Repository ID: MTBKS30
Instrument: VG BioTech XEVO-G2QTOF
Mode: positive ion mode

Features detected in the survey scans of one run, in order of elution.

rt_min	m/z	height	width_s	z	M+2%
3.79	85.028	4.8e2	5	-	-
3.79	115.037	4.0e2	7	-	-
3.79	414.162	3.6e2	4	-	-
3.79	844.300	2.4e2	3	-	-
3.79	197.122	2.0e2	11	-	-
3.84	153.122	2.8e2	9	-	-
3.84	666.237	2.0e2	10	-	-
3.84	1044.384	1.5e2	8	-	-
3.86	630.205	5.1e2	6	1	-
3.86	855.332	2.9e2	11	-	-
3.87	153.127	3.3e2	8	-	-
3.87	130.005	1.8e2	7	-	-
3.87	141.959	1.4e2	4	-	-
3.89	652.210	2.8e2	4	-	-
3.91	622.269	2.6e2	11	-	-
3.91	590.278	1.8e2	7	-	-
3.91	425.160	1.3e2	11	-	-
3.93	594.286	3.5e2	12	-	-
3.93	606.271	3.2e2	9	-	-
3.93	182.982	2.3e2	15	-	-
3.93	624.259	2.2e2	16	-	-
3.93	153.089	1.4e2	20	-	-
3.93	190.956	1.4e2	16	-	-
3.97	251.163	4.2e2	6	-	-
3.97	207.138	3.5e2	12	-	-
3.97	594.273	2.6e2	11	-	-
3.97	576.256	2.0e2	11	-	-
3.97	522.238	1.5e2	6	-	-
3.97	322.143	1.4e2	8	-	-
3.98	498.263	4.6e2	14	-	-
3.98	484.199	3.3e2	9	-	-
3.98	576.267	3.2e2	6	-	-
3.98	504.195	1.5e2	11	-	-
3.98	102.013	1.4e2	18	-	-
3.99	498.255	4.1e2	10	-	-
3.99	348.200	3.4e2	10	-	-
3.99	234.075	2.8e2	3	-	-
3.99	1011.387	2.1e2	5	-	-
3.99	349.206	2.0e2	6	-	-
3.99	227.165	1.4e2	12	-	-
3.99	173.132	1.3e2	12	-	-
3.99	163.112	1.3e2	14	-	-
4.00	632.206	4.4e2	12	-	-
4.00	533.259	3.6e2	9	-	-
4.00	153.054	2.3e2	4	-	-
4.00	181.121	1.8e2	3	-	-
4.00	527.192	1.7e2	9	-	-
4.00	121.100	1.7e2	7	-	-
4.02	463.155	2.0e2	6	-	-
4.02	443.131	2.0e2	4	-	-
4.02	219.176	1.6e2	8	-	-
4.03	653.233	2.6e2	4	-	-
4.03	661.261	1.3e2	4	-	-
4.05	779.278	4.9e2	8	1	-
4.05	371.206	4.4e2	12	-	-
4.05	684.272	3.3e2	4	-	-
4.05	210.155	1.7e2	7	-	-
4.06	223.132	5.1e2	10	-	-
4.06	649.226	2.6e2	7	-	-
4.06	167.106	1.7e2	6	-	-
4.06	153.125	1.5e2	6	-	-
4.09	286.128	3.1e2	7	-	-
4.09	834.296	2.9e2	8	-	-
4.09	634.241	1.9e2	6	-	-
4.09	837.299	1.2e2	13	-	-
4.11	265.155	2.1e2	9	-	-
4.11	951.404	2.0e2	5	-	-
4.12	133.101	4.7e2	6	-	-
4.12	533.262	4.7e2	4	-	-
4.12	137.095	2.7e2	5	-	-
4.12	700.264	1.4e2	7	-	-
4.12	372.213	1.2e2	7	-	-
4.14	478.200	4.0e2	7	-	-
4.14	235.170	2.7e2	7	-	-
4.14	519.199	2.6e2	3	-	-
4.14	184.986	1.6e2	17	-	-
4.15	249.122	2.3e2	13	-	-
4.16	620.261	3.6e2	3	-	-
4.16	265.149	1.3e2	5	-	-
4.16	125.058	1.3e2	4	-	-
4.17	666.234	4.7e2	5	-	-
4.17	662.263	3.2e2	4	1	-
4.17	620.242	2.6e2	10	-	-
4.17	182.986	2.0e2	13	-	-
4.17	654.261	1.9e2	9	-	-
4.17	199.989	1.2e2	16	-	-
4.18	625.165	2.7e2	3	-	-
4.18	396.190	2.7e2	8	-	-
4.18	607.258	1.9e2	5	-	-
4.18	141.959	1.5e2	7	-	-
4.18	383.172	2.5e2	3	-	-
4.18	163.039	2.4e2	26	-	-
4.18	250.130	1.8e2	13	-	-
4.18	834.258	1.6e2	5	-	-
4.18	574.289	1.3e2	7	-	-
4.18	113.963	1.3e2	14	-	-
4.19	595.170	2.9e2	5	-	-
4.19	219.172	2.9e2	11	-	-
4.19	112.018	2.7e2	4	-	-
4.19	135.116	2.7e2	6	-	-
